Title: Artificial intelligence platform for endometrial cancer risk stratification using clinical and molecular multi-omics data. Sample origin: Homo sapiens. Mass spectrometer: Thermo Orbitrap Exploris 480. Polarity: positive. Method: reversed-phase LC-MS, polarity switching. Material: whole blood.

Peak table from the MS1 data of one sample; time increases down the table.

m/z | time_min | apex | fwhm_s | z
832.583 | 9.70 | 2.2e6 | 12 | 1
245.227 | 9.70 | 2.0e6 | 11 | 1
688.608 | 9.70 | 9.0e5 | 5 | 1
510.451 | 9.70 | 6.9e5 | 7 | -
773.550 | 9.70 | 5.9e5 | 9 | -
738.543 | 9.70 | 5.1e5 | 5 | -
341.305 | 9.71 | 4.1e6 | 11 | 1
90.067 | 9.71 | 4.0e6 | 10 | -
263.237 | 9.71 | 4.0e6 | 11 | 1
299.258 | 9.71 | 3.6e6 | 11 | -
564.439 | 9.71 | 3.4e6 | 6 | 1
90.179 | 9.71 | 2.3e6 | 9 | -
756.553 | 9.71 | 1.6e6 | 7 | 1
546.451 | 9.71 | 1.2e6 | 3 | -
181.159 | 9.71 | 7.3e5 | 3 | -
90.290 | 9.71 | 6.7e5 | 9 | -
927.715 | 9.71 | 5.7e5 | 5 | -
555.473 | 9.72 | 8.0e5 | 7 | -
281.248 | 9.73 | 5.6e6 | 11 | 1
253.253 | 9.73 | 1.7e6 | 11 | 1
818.605 | 9.73 | 1.3e6 | 12 | -
200.165 | 9.73 | 6.7e5 | 42 | -
187.144 | 9.73 | 4.8e5 | 11 | -
495.488 | 9.74 | 2.8e6 | 3 | -
116.143 | 9.74 | 2.5e6 | 48 | -
774.561 | 9.74 | 2.1e6 | 7 | 1
536.467 | 9.74 | 6.5e5 | 5 | -
635.464 | 9.74 | 5.8e5 | 10 | -
382.440 | 9.74 | 5.2e5 | 13 | -
657.569 | 9.74 | 4.9e5 | 10 | -
540.448 | 9.74 | 4.9e5 | 13 | -
813.683 | 9.75 | 2.6e6 | 20 | -
538.423 | 9.75 | 2.2e6 | 6 | 1
826.595 | 9.75 | 2.1e6 | 7 | 1
852.610 | 9.75 | 8.8e5 | 4 | 1
824.577 | 9.75 | 6.4e5 | 13 | 1
590.454 | 9.76 | 3.4e6 | 7 | 1
116.112 | 9.76 | 5.1e5 | 25 | -
776.232 | 9.77 | 1.5e6 | 3 | 1
819.607 | 9.77 | 7.2e5 | 11 | -
